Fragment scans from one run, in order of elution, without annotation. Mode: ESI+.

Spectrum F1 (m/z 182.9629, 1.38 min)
105.0032 41; 134.9987 492; 153.0093 609; 162.9937 999; 181.0048 55

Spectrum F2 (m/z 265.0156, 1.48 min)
116.9880 13; 134.9985 99; 144.9830 22; 153.0091 41; 162.9935 175; 172.9779 97; 190.9885 730; 200.9729 164; 218.9834 999

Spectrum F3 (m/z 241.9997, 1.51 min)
84.9596 25; 134.9989 107; 153.0096 124; 162.9939 287; 172.9785 26; 190.9888 999; 200.9741 23; 218.9837 939; 231.9700 16

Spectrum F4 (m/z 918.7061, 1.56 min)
119.0468 58; 122.9240 864; 144.0738 48; 174.9389 80; 190.9118 534; 193.9045 46; 206.8857 317; 242.9252 256; 258.8992 999; 274.8731 708
276.8727 94; 290.8434 58; 453.8775 50; 484.6970 49; 615.2959 53; 623.2389 52

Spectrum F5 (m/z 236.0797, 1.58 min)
95.1116 11; 149.0109 266; 162.0427 999; 177.0662 207; 236.0794 24

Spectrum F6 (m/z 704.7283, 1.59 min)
89.9796 45; 122.9240 122; 196.8680 481; 212.8419 999; 214.8397 193; 248.8810 133; 264.8554 775; 280.8297 368; 282.8252 54; 296.8041 55
316.8684 68; 332.8436 157; 348.8165 98; 354.7705 54; 603.8757 49

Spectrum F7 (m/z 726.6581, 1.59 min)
122.9236 69; 150.9389 21; 196.8680 36; 212.8418 124; 269.7624 24; 322.8246 27; 338.7992 483; 348.8159 40; 354.7731 999; 370.7472 291
386.7221 22; 406.7877 35; 422.7599 104; 438.7347 99; 454.7090 25

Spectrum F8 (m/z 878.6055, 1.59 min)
122.9240 172; 212.8422 91; 243.9304 53; 254.1026 53; 338.7997 380; 354.7736 999; 370.7477 482; 372.7477 72; 388.0121 55; 406.7869 216
422.7614 552; 438.7351 207; 451.3968 49; 490.7494 88; 506.7234 84; 785.4655 67

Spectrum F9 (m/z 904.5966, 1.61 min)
122.9241 115; 124.9219 44; 145.1803 27; 196.8689 71; 212.8422 999; 229.1029 30; 243.1023 30; 264.8560 170; 274.8721 49; 280.8297 912
290.0684 30; 296.8036 313; 332.8440 149; 348.8175 608; 364.7917 433; 416.8048 50; 432.7792 65; 500.7542 33; 506.7236 55; 530.2161 32
572.6724 30

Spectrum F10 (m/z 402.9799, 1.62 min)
198.8668 249; 235.0567 689; 251.0301 999; 292.8732 145; 306.9011 145

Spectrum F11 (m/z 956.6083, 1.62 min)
122.9241 964; 190.9115 141; 206.8854 930; 212.8420 765; 214.8407 126; 264.8564 116; 274.8733 999; 280.8290 449; 290.8467 634; 296.8043 254
332.8431 170; 348.8174 661; 364.7901 301; 369.9490 110; 399.8585 119; 410.0244 119; 443.0218 115; 467.5463 106; 620.6229 122

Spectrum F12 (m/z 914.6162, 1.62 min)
122.9240 686; 190.9117 366; 206.8856 999; 258.8993 138; 274.8732 762; 290.8472 367; 342.8589 21; 358.8333 32; 426.8216 24; 650.3665 19
656.3008 18; 684.0369 28; 705.7354 21

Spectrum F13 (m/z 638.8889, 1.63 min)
91.0473 39; 122.9239 73; 153.9284 39; 218.2020 46; 234.8352 67; 235.0563 544; 251.0304 999; 258.9019 43; 276.9813 44; 302.8214 110
318.7931 59; 318.9397 76; 365.7220 40; 540.5320 42; 551.3431 43; 587.2576 47

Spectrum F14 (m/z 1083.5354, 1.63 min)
83.0152 47; 122.9242 686; 124.9230 116; 190.9115 161; 206.8645 92; 206.8857 999; 208.8842 286; 258.8993 152; 274.8400 49; 274.8733 985
276.8715 335; 290.8473 564; 292.8459 238; 325.1843 48; 358.8355 114; 410.8482 98; 426.8226 125; 428.8194 60; 436.8281 51; 442.7964 77
499.3160 47; 510.7787 59

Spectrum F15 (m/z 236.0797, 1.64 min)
149.0109 296; 162.0427 999; 167.0396 12; 177.0663 188; 236.0789 17

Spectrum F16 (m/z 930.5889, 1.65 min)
122.9241 527; 128.1217 14; 160.9482 14; 178.0385 13; 190.9117 174; 206.8858 999; 258.8992 33; 274.8735 464; 278.0011 15; 290.8477 370
311.9598 14; 329.0196 14; 358.8352 26; 372.8055 16

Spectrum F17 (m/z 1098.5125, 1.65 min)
103.8742 43; 110.0109 44; 110.1402 46; 122.9240 511; 144.0866 56; 149.8562 55; 190.9114 141; 206.8648 73; 206.8856 999; 208.9726 68
222.9880 66; 274.8730 613; 290.8471 829; 358.8338 102; 544.0214 47

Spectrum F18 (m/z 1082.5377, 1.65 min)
86.9104 39; 112.1388 38; 122.9241 588; 190.9117 240; 206.8857 999; 208.9713 50; 222.9891 57; 242.7898 42; 258.8991 102; 274.8733 987
290.8471 726; 358.8344 85; 426.8238 67; 468.2879 48

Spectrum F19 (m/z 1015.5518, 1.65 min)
92.0155 39; 122.9241 749; 124.9221 146; 190.9116 240; 206.8647 71; 206.8857 999; 208.8839 368; 208.9720 266; 222.9876 60; 274.8730 694
276.8711 196; 290.8472 643; 292.8456 365; 292.9338 59; 299.8281 45; 314.9153 49; 344.9979 250; 391.2770 43; 426.8190 69; 430.9358 56
442.7933 46

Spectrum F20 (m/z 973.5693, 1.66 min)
122.9240 999; 165.9668 189; 181.9604 441; 190.9125 169; 206.8854 991; 208.0504 127; 208.9725 456; 222.9879 181; 240.0757 132; 247.9130 183
274.8730 750; 290.8470 800; 315.8994 414; 344.9985 483; 428.1873 132; 493.3382 189

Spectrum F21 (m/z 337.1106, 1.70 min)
116.0705 67; 123.0550 107; 125.0601 70; 153.8415 68; 243.2663 53; 337.1106 999

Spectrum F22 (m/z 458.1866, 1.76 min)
88.0391 41; 106.1417 31; 116.0701 999; 134.0442 160; 184.0633 135; 235.9726 25; 257.1124 72; 371.1874 26

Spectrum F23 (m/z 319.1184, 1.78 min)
86.0961 11; 104.1066 379; 136.0616 196; 184.0638 999

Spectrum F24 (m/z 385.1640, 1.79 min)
104.1066 197; 184.0635 999; 199.1778 64; 314.1123 57

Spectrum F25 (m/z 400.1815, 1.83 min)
118.0857 44; 136.0612 999; 178.0719 69; 202.0721 14; 208.0825 47; 214.0718 21; 232.0825 102; 250.0932 98; 268.1037 754

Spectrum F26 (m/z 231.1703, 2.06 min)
85.0279 999; 86.0963 48; 112.0211 267; 140.0162 195; 158.0267 80; 186.0215 325; 196.0602 98; 214.0505 57

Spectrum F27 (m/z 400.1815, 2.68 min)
110.0707 10; 136.0612 999; 148.0614 12; 178.0720 75; 202.0726 20; 208.0827 46; 214.0719 27; 232.0826 114; 250.0933 103; 268.0706 19
268.1039 711; 268.1379 15

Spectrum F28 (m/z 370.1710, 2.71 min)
86.0960 999; 110.0710 26; 132.1015 619

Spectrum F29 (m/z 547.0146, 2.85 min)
88.0253 52; 163.0182 86; 173.0022 79; 191.0137 53; 216.9923 243; 235.0029 357; 239.0138 190; 257.0229 77; 264.9925 78; 267.0078 298
283.0029 332; 285.0175 117; 292.9857 115; 301.0129 176; 310.9974 962; 320.7915 49; 329.0086 392; 336.9772 324; 354.9878 884; 372.9980 999

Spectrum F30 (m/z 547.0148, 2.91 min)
98.0183 34; 154.9456 38; 163.0182 59; 191.0148 39; 216.9920 276; 233.1443 41; 235.0028 270; 239.0128 206; 257.0237 90; 264.9924 103
267.0082 196; 283.0021 304; 285.0202 102; 292.9866 112; 301.0132 162; 310.9978 914; 329.0085 410; 336.9773 403; 354.9874 848; 355.0356 49
372.9982 999; 501.5397 36

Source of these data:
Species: Sorghum bicolor
MS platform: Orbitrap Fusion
Study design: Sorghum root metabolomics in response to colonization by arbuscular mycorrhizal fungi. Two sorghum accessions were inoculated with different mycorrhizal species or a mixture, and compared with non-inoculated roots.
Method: HSS T3 reversed-phase LC, positive ESI, Orbitrap Fusion
Material: root
Strain: accession PI56
Title: Sorghum Root Metabolomics
Tags: Sorghum, root, plant
